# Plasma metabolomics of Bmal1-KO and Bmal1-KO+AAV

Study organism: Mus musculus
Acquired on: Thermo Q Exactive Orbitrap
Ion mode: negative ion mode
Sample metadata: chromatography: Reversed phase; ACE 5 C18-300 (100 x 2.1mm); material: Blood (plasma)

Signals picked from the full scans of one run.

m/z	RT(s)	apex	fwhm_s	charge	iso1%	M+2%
718.483	45	1.7e5	2	-	-	-
240.839	45	1.6e5	2	-	-	-
684.531	45	1.5e5	2	-	-	-
652.578	45	1.5e5	2	-	-	-
438.631	45	1.3e5	2	-	-	-
566.618	45	1.0e5	2	-	-	-
448.664	45	1.0e5	2	-	-	-
318.809	45	7.4e5	3	-	-	-
314.772	45	4.5e5	2	-	-	-
438.720	45	4.0e5	3	-	-	-
380.761	45	3.7e5	3	-	-	-
322.803	45	3.3e5	3	-	-	-
394.741	45	3.0e5	1	-	-	-
568.616	45	2.8e5	3	-	-	-
572.610	45	2.3e5	3	-	-	-
260.850	45	2.3e5	3	-	-	-
262.847	45	2.1e5	2	-	-	-
688.525	45	1.5e5	2	-	-	-
440.717	45	1.5e5	2	-	-	-
176.889	45	5.2e5	3	-	-	-
448.749	45	1.4e5	1	-	-	-
156.028	46	5.8e5	1	-	-	-
104.035	46	7.3e5	2	-	-	-
85.029	46	7.0e5	1	-	-	-
125.024	46	6.6e5	1	-	-	-
213.049	46	4.7e5	1	-	-	-
99.008	46	3.2e5	1	-	-	-
181.071	46	2.4e5	1	-	-	-
530.585	46	1.9e5	3	-	-	-
686.439	46	1.6e5	2	-	-	-
546.559	46	1.4e5	3	-	-	-
212.020	46	8.7e5	2	-	-	-
334.125	46	6.2e5	1	-	-	-
550.553	46	5.9e5	3	-	-	-
518.604	46	5.9e5	4	-	-	-
131.046	46	5.0e5	2	-	-	-
856.321	46	3.7e5	3	-	-	-
724.429	46	3.1e5	2	-	-	-
566.527	46	3.1e5	3	-	-	-
176.009	46	2.7e5	1	-	-	-
846.337	46	2.5e5	3	-	-	-
568.525	46	2.4e5	3	-	-	-
450.611	46	2.2e5	3	-	-	-
173.104	46	2.1e5	1	-	-	-
890.267	46	2.0e5	2	-	-	-
872.294	46	2.0e5	2	-	-	-
155.059	46	1.8e5	1	-	-	-
128.035	46	1.6e5	1	-	-	-
623.618	46	1.5e5	2	-	-	-
346.727	46	8.7e5	4	-	-	-
434.636	46	8.3e5	3	-	-	-
534.579	46	8.1e5	3	-	-	-
404.685	46	7.3e5	1	-	-	-
398.695	46	6.6e5	1	-	-	-
536.577	46	6.5e5	3	-	-	-
532.582	46	6.4e5	3	-	-	-
384.717	46	6.2e5	1	-	-	-
520.601	46	5.7e5	4	-	-	-
432.639	46	5.6e5	3	-	-	-
414.669	46	5.2e5	1	-	-	-
842.344	46	4.9e5	1	-	-	-
548.556	46	4.9e5	3	-	-	-
436.634	46	4.9e5	3	-	-	-
516.606	46	4.9e5	3	-	-	-
456.652	46	4.7e5	1	-	-	-
858.314	46	4.3e5	3	-	-	-
136.877	46	4.2e5	3	-	-	-
844.340	46	4.2e5	1	-	-	-
472.627	46	3.9e5	3	-	-	-
480.616	46	3.9e5	3	-	-	-
668.466	46	3.8e5	3	-	-	-
274.988	46	3.6e5	1	-	-	-
214.703	46	3.5e5	1	-	-	-
726.426	46	3.3e5	1	-	-	-
670.465	46	3.1e5	2	-	-	-
464.640	46	3.1e5	3	-	-	-
742.399	46	3.0e5	3	-	-	-
710.450	46	3.0e5	1	-	-	-
740.404	46	2.7e5	3	-	-	-
422.657	46	2.6e5	1	-	-	-
554.548	46	2.5e5	3	-	-	-
406.683	46	2.4e5	4	-	-	-
728.423	46	2.4e5	3	-	-	-
563.662	46	2.2e5	1	-	-	-
218.993	46	2.2e5	2	-	-	-
564.530	46	2.1e5	3	-	-	-
125.006	46	1.9e5	2	-	-	-
324.762	46	7.9e5	1	-	-	-
458.650	46	7.6e5	4	-	-	-
462.644	46	6.7e5	4	-	-	-
386.711	46	5.7e5	4	-	-	-
272.991	46	5.3e5	2	-	-	-
552.550	46	5.1e5	3	-	-	-
507.700	46	3.2e5	1	-	-	-
364.698	46	2.5e5	4	-	-	-
388.709	46	2.4e5	4	-	-	-
126.011	46	2.4e5	2	-	-	-
420.660	47	8.6e5	2	-	-	-
375.810	47	7.3e5	2	-	-	-
214.020	47	5.7e5	4	-	-	-
